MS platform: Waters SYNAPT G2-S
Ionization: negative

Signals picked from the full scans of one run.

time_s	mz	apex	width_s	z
766	841.702	2.9e2	53	-
766	795.705	2.7e2	28	-
766	246.038	2.7e2	53	-
766	808.739	2.5e2	64	-
766	380.830	2.2e2	25	-
766	800.646	2.2e2	25	-
766	774.641	2.1e2	25	-
766	194.081	2.1e2	32	-
769	754.723	1.2e3	178	-
769	114.949	9.4e2	52	-
769	844.627	5.7e2	28	-
769	104.954	4.7e2	57	-
769	814.681	3.5e2	48	-
769	748.702	3.4e2	32	-
769	828.700	3.1e2	113	1
769	656.791	2.0e2	28	-
773	658.736	9.3e2	142	-
773	590.749	7.1e2	182	-
773	266.933	7.1e2	37	-
773	464.806	6.4e2	32	-
773	674.709	5.3e2	37	-
773	634.730	3.6e2	37	-
773	260.915	3.4e2	85	-
773	769.708	3.3e2	28	-
773	617.753	2.9e2	65	-
773	819.677	2.2e2	33	-
773	827.665	2.0e2	48	-
773	685.730	1.8e2	33	-
777	670.763	1.2e3	202	-
777	660.734	6.0e2	153	-
777	354.840	5.5e2	138	-
777	421.187	4.3e2	28	-
777	344.878	4.1e2	33	-
777	585.805	4.0e2	92	-
777	272.876	3.4e2	178	-
777	324.888	2.6e2	28	-
777	240.926	2.4e2	48	-
777	314.167	2.2e2	32	-
781	744.695	8.8e2	60	-
781	418.881	8.3e2	97	-
781	506.788	6.8e2	110	-
781	474.840	6.4e2	40	-
781	837.681	4.6e2	45	-
781	758.673	4.1e2	24	-
781	134.062	3.1e2	48	-
781	271.065	2.4e2	53	-
781	180.923	2.4e2	32	-
786	728.722	5.4e2	37	-
786	834.719	4.3e2	17	-
786	121.030	3.6e2	77	-
786	106.041	1.9e2	53	-
789	586.802	1.2e3	198	-
789	434.855	9.3e2	117	-
789	796.708	8.2e2	53	-
789	812.680	7.7e2	85	-
789	505.186	6.7e2	20	-
789	812.725	6.2e2	13	1
789	341.004	2.8e2	48	-
794	794.710	1.1e3	52	-
794	846.720	1.0e3	20	1
794	638.815	9.6e2	20	-
794	558.802	8.6e2	20	-
794	778.736	8.1e2	20	-
794	710.749	7.0e2	109	-
794	712.746	6.2e2	48	-
794	626.789	5.7e2	69	-
794	402.905	4.5e2	28	-
794	392.876	2.9e2	64	-
794	239.065	2.7e2	57	-
794	840.730	2.6e2	25	-
797	554.856	1.0e3	15	-
797	774.792	1.0e3	15	-
797	622.844	9.1e2	15	-
797	542.828	9.0e2	12	-
797	322.892	8.7e2	227	-
797	249.963	7.8e2	15	-
797	470.896	7.7e2	12	-
797	780.732	7.2e2	24	-
797	390.879	6.6e2	15	-
797	628.786	4.5e2	48	-
797	209.079	3.5e2	20	-
801	306.918	1.2e3	17	-
801	458.865	6.5e2	17	-
801	393.171	5.6e2	37	-
801	232.059	4.6e2	25	-
806	114.989	7.2e2	25	-
809	164.928	1.2e3	28	-
809	117.929	1.1e3	25	-
809	134.865	8.1e2	32	-
814	224.061	1.1e3	20	2
814	172.831	1.1e3	16	-
814	215.868	1.1e3	16	-
814	168.836	1.0e3	16	-
814	168.989	8.5e2	21	-
814	184.876	8.2e2	16	-
814	288.620	7.5e2	16	-
814	410.809	7.1e2	20	-
814	187.881	4.8e2	16	-
814	412.807	3.4e2	20	-
814	414.786	2.5e2	25	-
